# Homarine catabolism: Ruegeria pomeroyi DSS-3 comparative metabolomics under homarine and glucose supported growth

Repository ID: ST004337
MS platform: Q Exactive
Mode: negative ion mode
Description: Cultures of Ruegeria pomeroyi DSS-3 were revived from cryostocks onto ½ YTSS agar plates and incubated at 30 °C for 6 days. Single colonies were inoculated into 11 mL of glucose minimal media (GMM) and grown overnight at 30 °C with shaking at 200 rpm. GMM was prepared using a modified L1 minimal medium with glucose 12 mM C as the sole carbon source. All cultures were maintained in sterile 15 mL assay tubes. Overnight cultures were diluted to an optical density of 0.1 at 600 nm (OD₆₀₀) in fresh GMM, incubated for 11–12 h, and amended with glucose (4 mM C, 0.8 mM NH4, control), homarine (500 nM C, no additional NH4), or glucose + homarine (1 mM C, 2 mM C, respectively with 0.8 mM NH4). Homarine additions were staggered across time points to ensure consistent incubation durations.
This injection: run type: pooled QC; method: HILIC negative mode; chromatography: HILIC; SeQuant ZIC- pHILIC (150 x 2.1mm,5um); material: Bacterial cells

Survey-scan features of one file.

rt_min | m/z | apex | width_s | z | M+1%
24.63 | 87.027 | 9.5e4 | 32 | - | -
24.63 | 181.036 | 8.8e4 | 42 | - | -
24.63 | 125.054 | 7.3e4 | 40 | - | -
24.63 | 136.998 | 5.0e4 | 10 | - | -
24.64 | 108.027 | 1.7e5 | 21 | - | -
24.64 | 126.038 | 1.5e5 | 26 | - | -
24.64 | 185.056 | 9.5e4 | 15 | - | -
24.64 | 196.036 | 8.4e4 | 24 | - | -
24.64 | 262.095 | 6.5e4 | 9 | - | -
24.64 | 164.057 | 6.3e4 | 18 | - | -
24.64 | 255.074 | 5.9e4 | 10 | - | -
24.64 | 226.048 | 5.8e4 | 19 | - | -
24.64 | 201.041 | 5.6e4 | 21 | - | -
24.66 | 174.041 | 9.5e4 | 27 | - | -
24.66 | 108.008 | 7.1e4 | 20 | - | -
24.67 | 61.017 | 1.4e5 | 17 | - | -
24.67 | 154.946 | 5.8e4 | 13 | - | -
24.67 | 123.967 | 4.6e4 | 7 | - | -
24.69 | 121.014 | 8.2e4 | 11 | - | -
24.69 | 144.040 | 6.9e4 | 11 | - | -
24.71 | 100.039 | 4.0e5 | 85 | - | -
24.71 | 90.018 | 1.4e5 | 6 | - | -
24.71 | 142.050 | 7.7e4 | 38 | - | -
24.71 | 125.046 | 7.7e4 | 24 | - | -
24.71 | 151.033 | 7.3e4 | 25 | - | -
24.71 | 294.084 | 6.7e4 | 10 | - | -
24.71 | 229.073 | 6.7e4 | 8 | - | -
24.71 | 267.074 | 5.7e4 | 10 | - | -
24.72 | 137.046 | 3.0e5 | 18 | - | -
24.72 | 144.029 | 2.2e5 | 47 | - | -
24.72 | 171.040 | 2.0e5 | 28 | - | -
24.72 | 96.032 | 1.6e5 | 75 | - | -
24.72 | 146.054 | 9.0e4 | 20 | - | -
24.72 | 172.036 | 7.1e4 | 14 | - | -
24.72 | 131.009 | 5.8e4 | 10 | - | -
24.74 | 105.018 | 8.3e4 | 25 | - | -
24.74 | 181.025 | 6.1e4 | 6 | - | -
24.74 | 258.100 | 6.0e4 | 8 | - | -
24.74 | 63.999 | 5.8e4 | 12 | - | -
24.74 | 118.050 | 4.1e4 | 8 | - | -
24.75 | 186.051 | 1.2e5 | 6 | - | -
24.75 | 125.071 | 1.1e5 | 22 | - | -
24.75 | 213.074 | 9.1e4 | 5 | - | -
24.75 | 75.027 | 7.4e4 | 14 | - | -
24.75 | 161.082 | 7.4e4 | 13 | - | -
24.75 | 66.034 | 7.2e4 | 6 | - | -
24.75 | 162.049 | 5.2e4 | 10 | - | -
24.77 | 124.039 | 1.7e5 | 26 | - | -
24.77 | 207.052 | 1.7e5 | 81 | - | -
24.77 | 159.040 | 1.6e5 | 46 | - | -
24.77 | 132.029 | 1.3e5 | 25 | - | -
24.77 | 260.079 | 7.2e4 | 14 | - | -
24.77 | 180.957 | 7.1e4 | 17 | - | -
24.77 | 234.099 | 6.5e4 | 9 | - | -
24.77 | 151.070 | 6.4e4 | 7 | - | -
24.78 | 126.019 | 4.0e5 | 47 | - | -
24.78 | 156.041 | 3.2e5 | 76 | - | -
24.78 | 112.050 | 1.9e5 | 26 | - | -
24.78 | 108.056 | 1.7e5 | 29 | - | -
24.78 | 93.028 | 1.7e5 | 18 | - | -
24.78 | 210.052 | 1.1e5 | 29 | - | -
24.78 | 106.016 | 1.1e5 | 5 | - | -
24.78 | 167.065 | 1.0e5 | 15 | - | -
24.78 | 239.078 | 8.7e4 | 23 | - | -
24.78 | 84.021 | 8.6e4 | 17 | - | -
24.78 | 143.035 | 7.5e4 | 23 | - | -
24.78 | 61.036 | 7.0e4 | 11 | - | -
24.78 | 116.958 | 5.6e4 | 10 | - | -
24.80 | 61.016 | 1.0e5 | 8 | - | -
24.80 | 70.029 | 9.0e4 | 44 | - | -
24.80 | 192.052 | 6.2e4 | 19 | - | -
24.80 | 82.048 | 5.4e4 | 8 | - | -
24.81 | 182.056 | 4.3e5 | 81 | - | -
24.81 | 101.034 | 4.1e5 | 83 | - | -
24.81 | 128.045 | 2.0e5 | 69 | - | -
24.81 | 80.013 | 1.4e5 | 38 | - | -
24.81 | 138.038 | 1.4e5 | 19 | - | -
24.81 | 109.014 | 1.3e5 | 62 | - | -
24.81 | 81.008 | 8.6e4 | 21 | - | -
24.81 | 82.960 | 7.8e4 | 13 | - | -
24.81 | 158.056 | 7.8e4 | 18 | - | -
24.81 | 204.077 | 7.4e4 | 5 | - | -
24.81 | 222.052 | 6.6e4 | 13 | - | -
24.81 | 208.083 | 6.6e4 | 13 | - | -
24.81 | 114.055 | 6.0e4 | 20 | - | -
24.81 | 137.071 | 4.6e4 | 18 | - | -
24.83 | 84.044 | 8.5e4 | 11 | - | -
24.83 | 130.050 | 7.3e4 | 18 | - | -
24.83 | 328.925 | 5.3e4 | 8 | - | -
24.83 | 223.047 | 4.7e4 | 6 | - | -
24.84 | 165.041 | 3.1e5 | 86 | - | -
24.84 | 75.019 | 1.2e5 | 7 | - | -
24.84 | 106.016 | 1.2e5 | 4 | - | -
24.84 | 163.025 | 9.7e4 | 13 | - | -
24.84 | 111.008 | 9.1e4 | 8 | - | -
24.84 | 211.083 | 9.0e4 | 13 | - | -
24.84 | 107.037 | 8.8e4 | 11 | - | -
24.84 | 195.088 | 7.6e4 | 28 | - | -
24.84 | 106.048 | 7.4e4 | 12 | - | -
24.84 | 230.104 | 5.2e4 | 13 | - | -
24.84 | 124.059 | 4.9e4 | 7 | - | -
24.86 | 127.014 | 4.0e5 | 71 | - | -
24.86 | 167.045 | 2.9e5 | 77 | - | -
24.86 | 117.029 | 2.0e5 | 23 | - | -
24.86 | 92.013 | 1.4e5 | 44 | - | -
24.86 | 184.036 | 1.2e5 | 18 | - | -
24.86 | 237.063 | 9.3e4 | 68 | - | -
24.86 | 200.067 | 9.1e4 | 21 | - | -
24.86 | 175.025 | 8.1e4 | 16 | - | -
24.86 | 184.062 | 7.4e4 | 16 | - | -
24.86 | 103.039 | 7.1e4 | 11 | - | -
24.86 | 155.057 | 6.9e4 | 43 | - | -
24.86 | 198.078 | 5.5e4 | 6 | - | -
24.88 | 180.041 | 3.4e5 | 77 | - | -
24.88 | 198.051 | 1.4e5 | 30 | - | -
24.88 | 152.034 | 8.6e4 | 18 | - | -
24.88 | 181.025 | 5.2e4 | 6 | - | -
24.89 | 89.013 | 2.5e5 | 6 | - | -
24.89 | 99.027 | 2.1e5 | 37 | - | -
24.89 | 88.039 | 1.2e5 | 75 | - | -
24.89 | 156.029 | 8.7e4 | 17 | - | -
24.89 | 166.053 | 8.7e4 | 33 | - | -
24.89 | 262.095 | 8.1e4 | 9 | - | -
24.89 | 108.038 | 7.1e4 | 16 | - | -
24.89 | 176.082 | 7.1e4 | 12 | - | -
24.89 | 216.052 | 5.5e4 | 5 | - | -
24.91 | 143.045 | 3.8e5 | 66 | - | -
24.91 | 117.018 | 2.1e5 | 50 | - | -
24.91 | 68.997 | 6.6e4 | 7 | - | -
24.91 | 119.048 | 4.4e4 | 7 | - | -
24.92 | 136.014 | 2.4e5 | 46 | - | -
24.92 | 183.040 | 1.5e5 | 19 | - | -
24.92 | 100.022 | 1.2e5 | 41 | - | -
24.92 | 165.049 | 1.0e5 | 84 | - | -
24.92 | 61.009 | 9.8e4 | 18 | - | -
24.92 | 249.063 | 7.2e4 | 11 | - | -
24.94 | 96.019 | 2.7e5 | 66 | - | -
24.94 | 154.025 | 2.0e5 | 74 | - | -
24.94 | 123.030 | 2.0e5 | 16 | - | -
24.94 | 157.061 | 1.4e5 | 37 | - | -
24.94 | 131.045 | 1.3e5 | 25 | - | -
24.94 | 230.068 | 1.1e5 | 16 | - | -
24.94 | 178.073 | 6.6e4 | 19 | - | -
24.94 | 156.907 | 6.5e4 | 19 | - | -
24.94 | 145.040 | 6.2e4 | 7 | - | -
24.94 | 103.029 | 5.6e4 | 13 | - | -
24.96 | 106.016 | 1.6e5 | 7 | - | -
